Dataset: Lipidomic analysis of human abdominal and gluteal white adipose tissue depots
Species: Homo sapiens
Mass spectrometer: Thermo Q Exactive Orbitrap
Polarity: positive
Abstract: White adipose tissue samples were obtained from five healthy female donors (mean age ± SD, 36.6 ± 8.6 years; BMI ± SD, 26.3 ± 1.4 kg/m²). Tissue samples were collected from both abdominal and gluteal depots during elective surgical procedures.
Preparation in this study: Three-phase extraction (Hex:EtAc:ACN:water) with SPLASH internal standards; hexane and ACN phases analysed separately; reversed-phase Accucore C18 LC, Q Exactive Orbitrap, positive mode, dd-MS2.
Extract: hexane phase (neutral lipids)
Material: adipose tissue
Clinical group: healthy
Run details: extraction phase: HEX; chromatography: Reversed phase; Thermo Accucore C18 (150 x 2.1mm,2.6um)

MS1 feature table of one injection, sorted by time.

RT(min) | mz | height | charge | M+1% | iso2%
21.11 | 919.773 | 1.3e6 | 1 | 76 | -
21.11 | 395.364 | 1.1e6 | - | - | -
21.11 | 339.290 | 7.9e5 | - | - | -
21.11 | 638.573 | 6.0e5 | - | - | -
21.15 | 807.765 | 1.8e6 | - | - | -
21.15 | 267.196 | 6.4e5 | - | - | -
21.15 | 610.542 | 6.3e5 | - | - | -
21.15 | 1004.865 | 6.0e5 | - | - | -
21.15 | 612.557 | 5.6e5 | - | - | -
21.15 | 795.729 | 5.6e5 | - | - | -
21.15 | 482.406 | 5.1e5 | - | - | -
21.15 | 279.232 | 4.5e5 | - | - | -
21.15 | 371.316 | 2.7e5 | - | - | -
21.19 | 391.285 | 1.7e6 | - | - | -
21.19 | 889.715 | 1.7e6 | - | - | -
21.19 | 966.848 | 9.3e5 | - | - | -
21.19 | 591.536 | 8.2e5 | - | - | -
21.24 | 857.702 | 1.6e6 | 1 | 74 | -
21.24 | 858.794 | 1.5e6 | - | - | -
21.24 | 957.787 | 1.4e6 | - | - | -
21.24 | 446.276 | 1.2e6 | - | - | -
21.24 | 844.777 | 8.7e5 | - | - | -
21.24 | 452.323 | 7.0e5 | - | - | -
21.28 | 251.186 | 8.0e5 | - | - | -
21.28 | 663.456 | 5.5e5 | - | - | -
21.28 | 312.363 | 4.4e5 | - | - | -
21.33 | 394.354 | 3.4e5 | - | - | -
21.54 | 877.642 | 1.8e6 | - | - | -
21.54 | 876.994 | 1.6e6 | - | - | -
21.54 | 876.537 | 1.4e6 | - | - | -
21.68 | 877.095 | 1.7e6 | - | - | -
21.68 | 892.118 | 7.1e5 | - | - | -
21.72 | 911.826 | 1.4e6 | - | - | -
21.77 | 601.521 | 1.8e6 | 1 | 34 | -
21.77 | 851.609 | 6.4e5 | - | - | -
21.81 | 793.711 | 3.7e5 | - | - | -
21.85 | 850.969 | 1.5e6 | - | - | -
21.85 | 553.511 | 9.9e5 | - | - | -
21.85 | 819.728 | 5.6e5 | - | - | -
21.85 | 836.520 | 5.3e5 | - | - | -
21.90 | 850.991 | 6.0e5 | - | - | -
21.94 | 933.790 | 1.2e6 | 1 | 79 | -
21.99 | 949.744 | 1.2e6 | - | - | -
21.99 | 877.665 | 1.1e6 | - | - | -
21.99 | 596.438 | 5.4e5 | - | - | -
22.03 | 978.850 | 1.9e6 | 1 | 82 | -
22.03 | 923.731 | 1.1e6 | 1 | 57 | -
22.03 | 872.809 | 9.6e5 | - | - | -
22.03 | 508.386 | 6.1e5 | - | - | -
22.03 | 552.412 | 4.3e5 | - | - | -
22.07 | 845.702 | 1.2e6 | 1 | 80 | -
22.07 | 1006.880 | 1.1e6 | 1 | 84 | -
22.07 | 780.745 | 9.6e5 | - | - | -
22.07 | 839.752 | 4.6e5 | - | - | -
22.07 | 544.459 | 3.8e5 | - | - | -
22.12 | 940.833 | 1.4e6 | 1 | 84 | -
22.12 | 959.806 | 1.1e6 | - | - | -
22.12 | 796.740 | 8.8e5 | - | - | -
22.12 | 617.551 | 8.6e5 | - | - | -
22.12 | 353.269 | 2.4e5 | - | - | -
22.16 | 963.760 | 1.9e6 | 1 | 59 | -
22.16 | 867.745 | 1.5e6 | 1 | 72 | -
22.16 | 563.541 | 1.0e6 | 1 | 51 | -
22.16 | 794.724 | 8.3e5 | 1 | 57 | -
22.16 | 589.520 | 6.6e5 | - | - | -
22.16 | 818.727 | 5.4e5 | - | - | -
22.16 | 975.766 | 4.6e5 | - | - | -
22.16 | 424.364 | 4.4e5 | - | - | -
22.16 | 468.391 | 4.1e5 | - | - | -
22.20 | 968.864 | 1.3e6 | 1 | 51 | -
22.20 | 791.751 | 5.7e5 | - | - | -
22.20 | 898.823 | 5.3e5 | - | - | -
22.20 | 369.126 | 3.1e5 | - | - | -
22.20 | 452.396 | 2.7e5 | - | - | -
22.25 | 813.733 | 7.9e5 | - | - | -
22.25 | 537.526 | 6.3e5 | - | - | -
22.25 | 535.510 | 5.4e5 | - | - | -
22.25 | 537.489 | 4.9e5 | - | - | -
22.25 | 859.715 | 4.9e5 | - | - | -
22.25 | 834.757 | 4.2e5 | - | - | -
22.25 | 396.368 | 3.4e5 | - | - | -
22.25 | 509.495 | 3.3e5 | - | - | -
22.25 | 327.009 | 3.3e5 | - | - | -
22.25 | 423.200 | 3.1e5 | - | - | -
22.29 | 361.222 | 1.7e6 | 1 | 20 | -
22.29 | 565.520 | 1.7e6 | 1 | 44 | -
22.29 | 841.731 | 6.9e5 | 1 | 65 | -
22.29 | 924.843 | 4.3e5 | - | - | -
22.29 | 860.770 | 3.3e5 | - | - | -
22.29 | 750.627 | 3.2e5 | - | - | -
22.29 | 629.557 | 3.0e5 | - | - | -
22.29 | 313.238 | 2.9e5 | - | - | -
22.34 | 885.729 | 1.5e6 | 1 | 57 | -
22.34 | 563.504 | 8.7e5 | 1 | 46 | -
22.34 | 938.746 | 5.9e5 | - | - | -
22.34 | 874.823 | 5.2e5 | - | - | -
22.34 | 613.560 | 4.4e5 | - | - | -
22.34 | 797.746 | 4.2e5 | - | - | -
22.34 | 419.248 | 3.4e5 | - | - | -
22.34 | 251.047 | 3.4e5 | - | - | -
22.34 | 309.207 | 2.3e5 | - | - | -
22.34 | 283.191 | 2.2e5 | - | - | -
22.38 | 931.727 | 1.4e6 | - | - | -
22.38 | 993.768 | 4.1e5 | - | - | -
22.38 | 327.254 | 3.6e5 | - | - | -
22.38 | 419.316 | 3.2e5 | - | - | -
22.38 | 251.201 | 3.1e5 | - | - | -
22.42 | 822.793 | 1.1e6 | - | - | -
22.42 | 820.778 | 9.0e5 | 1 | 83 | -
22.42 | 970.881 | 7.2e5 | 1 | 91 | -
22.42 | 600.522 | 4.0e5 | - | - | -
22.42 | 368.426 | 3.5e5 | - | - | -
22.42 | 332.332 | 2.9e5 | - | - | -
22.47 | 371.316 | 5.1e5 | - | - | -
22.47 | 664.458 | 3.8e5 | - | - | -
22.47 | 556.443 | 3.3e5 | - | - | -
22.47 | 354.286 | 2.3e5 | - | - | -
22.51 | 848.807 | 1.2e6 | 1 | 68 | -
22.51 | 1008.892 | 7.9e5 | - | - | -
22.51 | 636.556 | 3.7e5 | - | - | -
22.51 | 399.252 | 3.4e5 | - | - | -
22.55 | 570.458 | 5.4e5 | - | - | -
22.64 | 976.887 | 8.1e5 | 1 | 66 | -
22.64 | 680.482 | 3.7e5 | - | - | -
22.69 | 927.768 | 1.3e6 | - | - | -
22.73 | 464.359 | 4.2e5 | - | - | -
22.73 | 327.382 | 3.6e5 | - | - | -
22.77 | 938.853 | 1.8e6 | 1 | 70 | -
22.86 | 607.561 | 1.2e6 | - | - | -
22.86 | 877.980 | 8.2e5 | - | - | -
22.86 | 835.758 | 3.5e5 | - | - | -
22.91 | 408.369 | 2.9e5 | - | - | -
22.91 | 600.469 | 2.4e5 | - | - | -
22.95 | 540.449 | 3.5e5 | - | - | -
22.99 | 589.556 | 6.8e5 | 1 | 47 | -
22.99 | 941.728 | 6.7e5 | - | - | -
22.99 | 1007.888 | 5.4e5 | - | - | -
22.99 | 1020.753 | 4.9e5 | - | - | -
22.99 | 341.306 | 3.9e5 | - | - | -
22.99 | 291.254 | 3.1e5 | - | - | -
23.04 | 970.882 | 1.8e6 | 1 | 78 | -
23.04 | 1008.895 | 1.2e6 | 1 | 74 | -
23.04 | 845.801 | 8.4e5 | 1 | 58 | -
23.04 | 922.791 | 3.7e5 | - | - | -
23.04 | 556.443 | 3.3e5 | - | - | -
23.04 | 263.238 | 3.1e5 | - | - | -
23.04 | 296.231 | 2.1e5 | - | - | -
23.08 | 867.781 | 1.5e6 | 1 | 60 | 18
23.08 | 419.248 | 4.2e5 | - | - | -
23.08 | 517.431 | 4.0e5 | - | - | -
23.08 | 917.798 | 2.7e5 | - | - | -
23.08 | 545.462 | 2.0e5 | - | - | -
23.12 | 848.809 | 1.1e6 | 1 | 71 | -
23.12 | 581.543 | 7.1e5 | - | - | -
23.12 | 991.791 | 6.2e5 | 1 | 59 | -
23.12 | 915.717 | 6.0e5 | 1 | 59 | -
23.12 | 942.736 | 5.5e5 | 1 | 72 | -
23.12 | 924.858 | 5.3e5 | - | - | -
23.12 | 523.473 | 3.5e5 | - | - | -
23.12 | 350.327 | 3.0e5 | - | - | -
23.12 | 314.278 | 2.1e5 | - | - | -
23.17 | 895.775 | 1.2e6 | 1 | 88 | -
23.17 | 939.779 | 7.6e5 | - | - | -
23.17 | 619.568 | 5.3e5 | - | - | -
23.17 | 809.745 | 2.1e5 | - | - | -
23.21 | 980.864 | 8.1e5 | 1 | 52 | -
23.21 | 591.572 | 5.9e5 | 1 | 41 | -
23.21 | 1153.013 | 4.8e5 | - | - | -
23.21 | 549.489 | 4.7e5 | - | - | -
23.21 | 943.854 | 4.3e5 | - | - | -
23.21 | 1101.980 | 2.7e5 | - | - | -
23.21 | 584.475 | 2.3e5 | - | - | -
23.21 | 502.411 | 2.2e5 | - | - | -
23.26 | 874.825 | 1.1e6 | 1 | 57 | -
23.26 | 949.821 | 9.7e5 | 1 | 53 | -
23.26 | 610.542 | 7.4e5 | - | - | -
23.26 | 565.520 | 4.8e5 | - | - | -
23.26 | 636.557 | 3.6e5 | - | - | -
23.30 | 537.524 | 1.2e6 | 1 | 39 | -
23.30 | 819.782 | 1.1e6 | 1 | 53 | 18
23.30 | 1031.824 | 9.1e5 | 1 | 67 | -
23.30 | 822.793 | 5.0e5 | 1 | 65 | -
23.30 | 684.204 | 4.5e5 | - | - | -
23.30 | 887.747 | 4.2e5 | - | - | -
23.30 | 429.373 | 2.9e5 | - | - | -
23.30 | 900.839 | 2.5e5 | 1 | 72 | -
23.30 | 1021.796 | 2.5e5 | - | - | -
23.30 | 903.864 | 2.4e5 | - | - | -
23.30 | 660.602 | 2.1e5 | - | - | -
23.34 | 979.810 | 1.5e6 | 1 | 77 | 32
23.34 | 892.926 | 1.4e6 | 1 | 67 | -
23.34 | 612.558 | 1.4e6 | 1 | 45 | 12
23.34 | 892.743 | 1.4e6 | - | - | -
23.34 | 591.536 | 7.7e5 | 1 | 49 | -
23.34 | 959.966 | 6.0e5 | - | - | -
23.34 | 593.551 | 5.9e5 | 1 | 58 | -
23.34 | 982.767 | 3.0e5 | - | - | -
23.34 | 808.740 | 2.7e5 | - | - | -
23.34 | 961.814 | 2.1e5 | - | - | -
23.39 | 869.759 | 1.6e6 | 1 | 64 | -
23.39 | 965.777 | 9.6e5 | 1 | 66 | -
23.39 | 378.249 | 4.4e5 | - | - | -
23.39 | 887.789 | 2.2e5 | - | - | -
23.39 | 372.320 | 2.0e5 | - | - | -
23.39 | 549.508 | 1.8e5 | - | - | -
23.39 | 772.543 | 1.8e5 | - | - | -
23.43 | 940.870 | 1.8e6 | 1 | 69 | -
23.43 | 850.825 | 1.2e6 | 1 | 68 | -
23.43 | 881.759 | 1.1e6 | - | - | -
23.43 | 849.813 | 6.6e5 | - | - | -
23.43 | 659.598 | 4.5e5 | - | - | -
23.43 | 565.555 | 3.3e5 | - | - | -
23.43 | 758.223 | 2.6e5 | - | - | -
23.43 | 945.827 | 2.5e5 | - | - | -
23.43 | 270.978 | 2.0e5 | - | - | -
23.43 | 558.510 | 1.7e5 | - | - | -
23.43 | 692.834 | 1.6e5 | - | - | -
23.48 | 414.270 | 2.0e5 | - | - | -
23.48 | 856.748 | 1.8e5 | - | - | -
23.48 | 280.163 | 1.7e5 | - | - | -
23.48 | 550.492 | 1.7e5 | - | - | -
23.52 | 815.750 | 8.8e5 | 1 | 68 | -
23.52 | 793.763 | 3.8e5 | - | - | -
23.52 | 634.877 | 2.5e5 | - | - | -
23.52 | 1160.987 | 2.5e5 | - | - | -
23.52 | 531.410 | 2.5e5 | - | - | -
23.52 | 585.530 | 2.2e5 | - | - | -
23.52 | 686.203 | 2.1e5 | - | - | -
23.56 | 932.740 | 1.2e6 | - | - | -
23.56 | 631.567 | 9.4e5 | 1 | 33 | -
23.56 | 876.837 | 9.0e5 | 1 | 60 | -
23.56 | 1004.916 | 6.6e5 | 1 | 61 | -
23.56 | 1104.002 | 4.6e5 | - | - | -
23.56 | 640.464 | 3.9e5 | - | - | -
23.56 | 1063.769 | 2.6e5 | 1 | 106 | -
23.56 | 576.508 | 1.9e5 | - | - | -
23.56 | 827.710 | 1.7e5 | - | - | -
23.56 | 304.155 | 1.6e5 | - | - | -
23.61 | 869.831 | 1.5e6 | - | - | -
23.61 | 1073.792 | 9.7e5 | 1 | 59 | -
23.61 | 995.783 | 9.5e5 | - | - | -
23.61 | 1022.793 | 7.1e5 | 1 | 55 | -
23.61 | 1141.791 | 6.0e5 | - | - | -
23.61 | 1181.046 | 5.5e5 | 1 | 68 | -
23.61 | 997.784 | 5.1e5 | - | - | -
23.61 | 544.459 | 4.3e5 | - | - | -
23.61 | 1133.968 | 3.1e5 | 1 | 103 | -
23.61 | 1131.760 | 3.1e5 | - | - | -
23.61 | 989.933 | 2.9e5 | - | - | -
23.61 | 728.518 | 2.7e5 | - | - | -
23.61 | 314.278 | 1.8e5 | - | - | -
23.61 | 740.639 | 1.5e5 | - | - | -
23.65 | 1036.925 | 6.2e5 | - | - | -
23.65 | 309.228 | 3.1e5 | - | - | -
23.65 | 601.522 | 2.9e5 | - | - | -
23.65 | 767.660 | 2.2e5 | - | - | -
23.65 | 696.580 | 2.1e5 | - | - | -
23.65 | 658.513 | 2.0e5 | - | - | -
23.65 | 370.296 | 1.7e5 | - | - | -
23.65 | 326.233 | 1.3e5 | - | - | -
23.69 | 893.796 | 1.4e6 | 1 | 57 | -
23.69 | 975.913 | 8.9e5 | - | - | -
23.69 | 921.827 | 6.0e5 | - | - | -
23.69 | 824.807 | 4.2e5 | 1 | 64 | -
23.69 | 452.396 | 4.1e5 | - | - | -
23.69 | 277.129 | 2.4e5 | - | - | -
23.69 | 624.848 | 2.3e5 | - | - | -
23.69 | 371.163 | 1.9e5 | - | - | -
23.69 | 393.291 | 1.7e5 | - | - | -
23.69 | 337.274 | 1.7e5 | - | - | -
23.69 | 902.855 | 1.6e5 | - | - | -
23.69 | 740.676 | 1.5e5 | - | - | -
23.69 | 379.917 | 1.4e5 | - | - | -
23.74 | 998.912 | 1.9e6 | 1 | 73 | -
23.74 | 1129.014 | 1.0e6 | 1 | 83 | -
23.74 | 966.887 | 6.8e5 | 1 | 85 | -
23.74 | 968.900 | 6.1e5 | 1 | 64 | -
23.74 | 259.154 | 3.3e5 | - | - | -
23.74 | 1159.982 | 2.8e5 | - | - | -
23.74 | 674.413 | 2.4e5 | - | - | -
23.74 | 684.580 | 2.0e5 | - | - | -
23.74 | 792.674 | 1.9e5 | - | - | -
23.74 | 637.307 | 1.6e5 | - | - | -
23.78 | 1155.028 | 9.3e5 | 1 | 90 | -
23.78 | 281.248 | 4.2e5 | - | - | -
23.78 | 275.259 | 1.7e5 | - | - | -
23.78 | 614.567 | 1.7e5 | - | - | -
23.78 | 469.393 | 1.4e5 | - | - | -
23.83 | 1102.997 | 6.3e5 | - | - | -
23.83 | 1065.772 | 2.2e5 | - | - | -
23.83 | 270.215 | 1.4e5 | - | - | -
23.87 | 1047.781 | 1.3e6 | 1 | 54 | 27
23.87 | 969.764 | 1.1e6 | 1 | 65 | 52
23.87 | 978.906 | 7.9e5 | 1 | 92 | 26
23.87 | 1115.770 | 6.7e5 | 1 | 73 | -
23.87 | 907.157 | 3.6e5 | - | - | -
23.87 | 600.469 | 2.2e5 | - | - | -
23.87 | 483.410 | 2.1e5 | - | - | -
23.87 | 311.258 | 2.1e5 | - | - | -
23.87 | 401.218 | 1.8e5 | - | - | -
23.87 | 280.236 | 1.6e5 | - | - | -
23.92 | 996.781 | 8.1e5 | - | - | -
23.92 | 1034.913 | 4.3e5 | - | - | -
23.92 | 911.710 | 3.5e5 | - | - | -
23.92 | 1105.737 | 3.3e5 | - | - | -
23.92 | 1183.757 | 3.2e5 | - | - | -
23.92 | 627.539 | 1.9e5 | - | - | -
23.92 | 288.254 | 1.9e5 | - | - | -
23.92 | 838.784 | 1.9e5 | - | - | -
23.92 | 340.293 | 1.8e5 | - | - | -
23.92 | 760.221 | 1.8e5 | - | - | -
23.92 | 267.232 | 1.7e5 | - | - | -
23.96 | 395.364 | 1.0e6 | 1 | 25 | -
23.96 | 867.780 | 8.9e5 | 1 | 65 | -
23.96 | 1037.754 | 2.6e5 | 1 | 104 | -
23.96 | 1169.043 | 2.1e5 | - | - | -
23.96 | 291.196 | 1.8e5 | - | - | -
24.00 | 881.758 | 1.1e6 | - | - | -
24.00 | 889.844 | 8.1e5 | - | - | -
24.00 | 739.630 | 1.8e5 | - | - | -
24.05 | 591.572 | 9.2e5 | 1 | 35 | -
24.05 | 584.526 | 4.9e5 | - | - | -
24.05 | 394.354 | 4.6e5 | - | - | -
24.05 | 967.810 | 4.0e5 | 1 | 65 | -
24.05 | 586.542 | 2.9e5 | - | - | -
24.05 | 285.243 | 2.7e5 | - | - | -
24.09 | 1143.028 | 3.3e5 | 1 | 62 | -
24.09 | 1008.897 | 2.5e5 | - | - | -
24.09 | 552.508 | 2.4e5 | - | - | -
24.09 | 597.441 | 1.6e5 | - | - | -
24.09 | 433.333 | 1.5e5 | - | - | -
24.14 | 953.777 | 1.6e6 | 1 | 65 | -
24.14 | 924.805 | 5.7e5 | - | - | -
24.14 | 943.747 | 5.4e5 | - | - | -
24.14 | 952.891 | 3.9e5 | - | - | -
24.14 | 1021.765 | 3.3e5 | 1 | 82 | -
24.14 | 810.754 | 2.0e5 | - | - | -
24.14 | 439.383 | 1.9e5 | - | - | -
24.14 | 486.380 | 1.6e5 | - | - | -
24.18 | 836.808 | 1.4e6 | 1 | 58 | -
24.18 | 977.852 | 8.1e5 | 1 | 78 | -
24.18 | 880.907 | 7.2e5 | - | - | -
24.18 | 1040.997 | 6.6e5 | 1 | 63 | 34
24.18 | 923.804 | 5.5e5 | - | - | -
24.18 | 639.577 | 4.9e5 | - | - | -
24.18 | 1059.853 | 3.9e5 | 1 | 73 | -
24.18 | 987.809 | 3.7e5 | - | - | -
24.18 | 988.022 | 3.7e5 | - | - | -
24.18 | 916.794 | 2.6e5 | - | - | -
24.18 | 930.887 | 2.3e5 | - | - | -
24.18 | 918.810 | 1.8e5 | - | - | -
24.18 | 767.660 | 1.5e5 | - | - | -
24.18 | 404.301 | 1.3e5 | - | - | -
24.22 | 1017.882 | 1.1e6 | 1 | 63 | 27
24.22 | 841.762 | 3.3e5 | - | - | -
24.22 | 1039.945 | 2.5e5 | - | - | -
24.22 | 285.206 | 1.6e5 | - | - | -
24.27 | 847.812 | 5.7e5 | 1 | 44 | -
24.27 | 565.555 | 5.6e5 | - | - | -
24.27 | 1067.012 | 3.9e5 | 1 | 80 | -
24.27 | 370.296 | 1.7e5 | - | - | -
24.31 | 968.901 | 9.8e5 | 1 | 78 | -
24.31 | 947.841 | 5.3e5 | 1 | 68 | -
24.31 | 915.779 | 2.9e5 | - | - | -
24.31 | 993.812 | 2.7e5 | - | - | -
24.31 | 343.132 | 2.2e5 | - | - | -
24.36 | 941.795 | 1.1e6 | 1 | 67 | -
24.36 | 313.274 | 7.5e5 | - | - | -
24.36 | 1183.059 | 5.5e5 | 1 | 84 | -
24.36 | 1135.980 | 3.2e5 | 1 | 86 | -
24.36 | 973.854 | 2.8e5 | - | - | -
24.36 | 1188.015 | 2.1e5 | - | - | -
24.36 | 460.364 | 1.9e5 | - | - | -
24.40 | 897.788 | 1.2e6 | - | - | -
24.40 | 1131.025 | 7.6e5 | 1 | 89 | 31
24.40 | 385.179 | 1.6e5 | - | - | -
24.45 | 638.573 | 1.0e6 | - | - | -
24.45 | 357.148 | 4.4e5 | - | - | -
24.45 | 403.234 | 2.9e5 | - | - | -
24.49 | 1033.838 | 9.0e5 | 1 | 71 | -
24.49 | 312.363 | 6.2e5 | - | - | -
24.49 | 526.433 | 4.8e5 | - | - | -
24.49 | 1032.954 | 3.4e5 | 1 | 61 | -
24.49 | 1023.810 | 3.4e5 | - | - | -
24.49 | 362.226 | 3.2e5 | - | - | -
24.49 | 1050.826 | 2.4e5 | - | - | -
24.49 | 558.511 | 1.5e5 | - | - | -
24.49 | 390.322 | 1.3e5 | - | - | -
24.54 | 843.778 | 1.4e6 | 1 | 65 | -
24.54 | 1157.042 | 1.2e6 | 1 | 84 | -
24.54 | 960.998 | 9.9e5 | 1 | 63 | -
24.54 | 960.815 | 6.6e5 | 1 | 71 | -
24.54 | 1161.999 | 5.0e5 | 1 | 97 | 44
24.54 | 904.871 | 3.8e5 | 1 | 63 | -
24.54 | 661.613 | 3.7e5 | - | - | -
24.54 | 1016.952 | 3.3e5 | - | - | -
24.54 | 1105.009 | 2.9e5 | 1 | 91 | -
24.54 | 1101.828 | 2.9e5 | - | - | -
24.58 | 949.856 | 1.7e6 | 1 | 70 | 17
24.58 | 1007.839 | 1.2e6 | 1 | 75 | 36
